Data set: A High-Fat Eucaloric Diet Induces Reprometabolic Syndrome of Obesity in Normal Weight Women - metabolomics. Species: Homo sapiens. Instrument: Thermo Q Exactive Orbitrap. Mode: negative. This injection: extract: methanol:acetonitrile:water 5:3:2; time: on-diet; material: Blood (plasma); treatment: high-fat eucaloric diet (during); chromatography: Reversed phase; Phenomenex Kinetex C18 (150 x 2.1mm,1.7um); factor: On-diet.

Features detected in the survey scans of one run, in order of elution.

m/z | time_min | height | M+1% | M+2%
166.025 | 4.36 | 1.5e4 | - | -
262.819 | 4.36 | 2.4e4 | - | -
316.779 | 4.37 | 2.3e4 | - | -
341.796 | 4.37 | 1.9e4 | - | -
260.818 | 4.37 | 1.5e4 | - | -
116.924 | 4.39 | 1.0e5 | - | -
196.910 | 4.39 | 1.9e4 | - | -
242.911 | 4.39 | 1.7e4 | - | -
111.007 | 4.39 | 1.4e4 | - | -
145.086 | 4.39 | 1.4e4 | - | -
116.914 | 4.40 | 1.7e4 | - | -
256.846 | 4.41 | 1.6e4 | - | -
145.061 | 4.41 | 1.3e4 | - | -
183.077 | 4.41 | 1.3e4 | - | -
246.887 | 4.42 | 3.1e4 | - | -
150.889 | 4.42 | 2.6e4 | - | -
139.943 | 4.42 | 2.3e4 | - | -
292.946 | 4.42 | 2.3e4 | - | -
183.934 | 4.42 | 2.1e4 | - | -
186.051 | 4.42 | 1.6e4 | - | -
115.943 | 4.42 | 1.5e4 | - | -
116.935 | 4.42 | 1.5e4 | - | -
151.025 | 4.42 | 1.1e4 | - | -
116.893 | 4.42 | 1.8e4 | - | -
135.944 | 4.42 | 1.5e4 | - | -
160.935 | 4.42 | 1.4e4 | - | -
124.003 | 4.42 | 1.3e4 | - | -
176.057 | 4.42 | 1.3e4 | - | -
197.067 | 4.43 | 1.7e4 | - | -
198.901 | 4.44 | 1.3e4 | - | -
155.008 | 4.44 | 1.2e4 | - | -
223.083 | 4.46 | 1.5e4 | - | -
171.498 | 4.46 | 1.3e4 | - | -
129.066 | 4.46 | 1.1e4 | - | -
118.941 | 4.46 | 1.3e4 | - | -
116.924 | 4.49 | 7.1e4 | - | -
112.026 | 4.49 | 1.4e4 | - | -
151.014 | 4.49 | 1.2e4 | - | -
203.067 | 4.49 | 1.1e4 | - | -
158.045 | 4.49 | 1.1e4 | - | -
270.860 | 4.50 | 1.2e4 | - | -
169.025 | 4.53 | 1.5e4 | - | -
146.045 | 4.53 | 1.3e4 | - | -
172.964 | 4.53 | 1.2e4 | - | -
156.990 | 4.53 | 3.3e4 | - | -
272.861 | 4.53 | 1.7e4 | - | -
161.012 | 4.53 | 1.3e4 | - | -
185.056 | 4.53 | 1.3e4 | - | -
253.866 | 4.53 | 1.2e4 | - | -
80.000 | 4.54 | 1.3e4 | - | -
127.977 | 4.54 | 1.1e4 | - | -
233.978 | 4.55 | 1.1e4 | - | -
151.025 | 4.55 | 1.1e4 | - | -
126.904 | 4.55 | 1.4e4 | - | -
254.865 | 4.56 | 1.2e4 | - | -
269.861 | 4.57 | 1.1e4 | - | -
203.067 | 4.58 | 1.2e4 | - | -
162.954 | 4.58 | 1.1e4 | - | -
129.066 | 4.59 | 1.2e4 | - | -
208.940 | 4.59 | 1.2e4 | - | -
100.022 | 4.59 | 1.2e4 | - | -
118.926 | 4.61 | 2.2e5 | - | -
92.964 | 4.64 | 1.2e4 | - | -
118.926 | 4.65 | 2.2e5 | - | -
172.997 | 4.65 | 1.4e4 | - | -
150.946 | 4.69 | 1.4e4 | - | -
137.071 | 4.69 | 1.1e4 | - | -
127.977 | 4.69 | 1.1e4 | - | -
80.000 | 4.70 | 1.8e4 | - | -
258.923 | 4.71 | 1.2e4 | - | -
214.859 | 4.71 | 1.2e4 | - | -
210.900 | 4.71 | 1.1e4 | - | -
171.498 | 4.71 | 1.1e4 | - | -
196.910 | 4.71 | 1.1e4 | - | -
176.075 | 4.71 | 1.3e4 | - | -
256.919 | 4.72 | 1.1e4 | - | -
116.923 | 4.73 | 5.6e4 | - | -
124.003 | 4.73 | 1.1e4 | - | -
147.040 | 4.73 | 1.1e4 | - | -
185.056 | 4.73 | 1.1e4 | - | -
118.926 | 4.74 | 2.2e5 | - | -
311.014 | 4.74 | 1.2e4 | - | -
111.044 | 4.74 | 1.1e4 | - | -
203.990 | 4.78 | 1.1e4 | - | -
172.951 | 4.78 | 1.1e4 | - | -
100.925 | 4.78 | 1.1e4 | - | -
89.034 | 4.78 | 1.1e4 | - | -
127.977 | 4.79 | 1.1e4 | - | -
142.989 | 4.79 | 1.1e4 | - | -
115.002 | 4.79 | 1.7e4 | - | -
199.170 | 4.79 | 1.2e4 | - | -
183.052 | 4.80 | 1.1e4 | - | -
117.931 | 4.82 | 1.5e4 | - | -
172.997 | 4.82 | 1.2e4 | - | -
118.003 | 4.85 | 1.2e4 | - | -
118.926 | 4.87 | 2.3e5 | - | -
137.071 | 4.87 | 1.1e4 | - | -
122.966 | 4.88 | 1.1e4 | - | -
194.988 | 4.88 | 1.1e4 | - | -
96.027 | 4.89 | 1.1e4 | - | -
115.002 | 4.92 | 1.3e4 | - | -
118.926 | 4.92 | 2.2e5 | - | -
100.998 | 4.92 | 2.1e5 | - | -
102.955 | 4.92 | 1.2e4 | - | -
115.002 | 4.94 | 1.6e4 | - | -
186.051 | 4.94 | 1.4e4 | - | -
242.942 | 4.94 | 1.1e4 | - | -
118.926 | 4.95 | 2.2e5 | - | -
129.066 | 4.95 | 1.1e4 | - | -
253.987 | 4.96 | 1.2e4 | - | -
77.013 | 4.96 | 1.1e4 | - | -
